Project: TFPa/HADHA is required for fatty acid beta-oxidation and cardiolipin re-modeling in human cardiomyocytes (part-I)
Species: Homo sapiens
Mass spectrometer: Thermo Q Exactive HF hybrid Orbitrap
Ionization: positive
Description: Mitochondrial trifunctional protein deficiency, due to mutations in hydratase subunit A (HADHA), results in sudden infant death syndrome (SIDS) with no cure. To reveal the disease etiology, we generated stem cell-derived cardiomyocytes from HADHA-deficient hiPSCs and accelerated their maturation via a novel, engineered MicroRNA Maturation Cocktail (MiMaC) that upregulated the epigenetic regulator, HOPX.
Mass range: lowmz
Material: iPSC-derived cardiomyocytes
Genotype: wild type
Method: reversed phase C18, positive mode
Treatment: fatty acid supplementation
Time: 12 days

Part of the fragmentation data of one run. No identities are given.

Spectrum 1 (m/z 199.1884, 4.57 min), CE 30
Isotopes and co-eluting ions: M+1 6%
199.1886=1000
74.0964=26
83.0861=6

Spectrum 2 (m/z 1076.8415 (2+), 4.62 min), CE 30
725.5564=1000
666.4830=734
542.4904=721
86.0964=173
146.9816=132
1428.1257=124
726.5579=96
543.4940=71
667.4844=65
1429.1223=27
80.6130=24
80.6191=22
502.4955=22
74.0549=20

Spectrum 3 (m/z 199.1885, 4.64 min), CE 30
199.1886=1000
74.0965=22
100.0757=10

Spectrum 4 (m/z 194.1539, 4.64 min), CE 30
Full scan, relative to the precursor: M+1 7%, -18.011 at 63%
194.1539=1000
135.0439=42
98.0599=12
84.0443=8

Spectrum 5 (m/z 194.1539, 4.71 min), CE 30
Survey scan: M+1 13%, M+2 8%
194.1539=1000
135.0438=46
98.0600=15
104.0704=10

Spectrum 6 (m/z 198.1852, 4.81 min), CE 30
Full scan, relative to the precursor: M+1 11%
198.1852=1000
83.0854=8
97.1011=5

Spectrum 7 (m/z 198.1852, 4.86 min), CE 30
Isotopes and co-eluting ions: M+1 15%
198.1854=1000
83.0856=8
97.1009=5

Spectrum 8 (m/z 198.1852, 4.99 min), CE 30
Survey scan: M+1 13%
198.1853=1000
83.0855=9
97.1010=6

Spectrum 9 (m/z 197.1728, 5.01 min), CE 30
197.1729=1000

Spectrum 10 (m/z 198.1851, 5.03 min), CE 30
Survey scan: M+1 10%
198.1852=1000
83.0856=8
97.1012=5

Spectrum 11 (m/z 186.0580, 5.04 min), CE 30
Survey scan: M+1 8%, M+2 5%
186.0580=1000
106.0651=55
168.0475=21
93.0573=10

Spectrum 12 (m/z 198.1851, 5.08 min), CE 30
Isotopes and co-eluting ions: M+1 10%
198.1852=1000
83.0855=8
97.1009=7

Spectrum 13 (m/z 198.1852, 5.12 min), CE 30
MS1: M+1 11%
198.1852=1000
83.0855=8
97.1010=5

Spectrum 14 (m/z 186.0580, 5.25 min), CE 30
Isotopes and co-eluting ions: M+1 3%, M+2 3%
186.0580=1000
106.0651=58
168.0474=19
93.0574=9

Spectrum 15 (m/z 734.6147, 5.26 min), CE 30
184.0731=1000
86.0963=91
124.9997=47
185.0764=32
186.0773=30

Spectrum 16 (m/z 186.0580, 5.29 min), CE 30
186.0580=1000
106.0651=58
168.0474=23
93.0573=10

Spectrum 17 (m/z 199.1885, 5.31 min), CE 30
199.1886=1000
74.0963=24

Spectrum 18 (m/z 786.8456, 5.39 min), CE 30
184.0733=1000
86.0964=90
124.9998=48
185.0763=21

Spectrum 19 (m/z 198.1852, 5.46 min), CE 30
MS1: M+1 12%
198.1853=1000
83.0856=8

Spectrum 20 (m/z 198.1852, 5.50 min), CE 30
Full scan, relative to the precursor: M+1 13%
198.1852=1000
83.0857=7
97.1010=6

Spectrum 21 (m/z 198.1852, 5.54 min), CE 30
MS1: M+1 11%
198.1852=1000
83.0856=7
97.1011=5

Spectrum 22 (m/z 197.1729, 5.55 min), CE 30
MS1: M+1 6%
197.1730=1000

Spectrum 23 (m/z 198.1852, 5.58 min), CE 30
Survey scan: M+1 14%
198.1853=1000
83.0855=8
97.1012=7

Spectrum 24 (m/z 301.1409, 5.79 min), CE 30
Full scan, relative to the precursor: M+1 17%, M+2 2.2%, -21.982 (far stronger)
301.1415=1000
218.9487=6

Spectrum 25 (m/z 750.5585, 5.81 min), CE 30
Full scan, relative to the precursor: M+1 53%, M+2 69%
88.1121=1000

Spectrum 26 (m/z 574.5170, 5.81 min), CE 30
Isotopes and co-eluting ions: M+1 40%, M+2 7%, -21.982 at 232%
574.5165=1000
574.7278=7
574.3035=7
574.6865=6

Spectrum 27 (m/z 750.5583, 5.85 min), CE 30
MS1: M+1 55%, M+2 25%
88.1121=1000

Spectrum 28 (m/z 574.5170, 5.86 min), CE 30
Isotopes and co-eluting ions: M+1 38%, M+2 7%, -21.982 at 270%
574.5164=1000
212.8254=13

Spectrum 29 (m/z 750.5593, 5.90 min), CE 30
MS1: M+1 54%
88.1121=1000

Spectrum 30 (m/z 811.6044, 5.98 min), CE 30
184.0732=1000
86.0964=98
124.9998=48
146.9817=46
811.5959=32
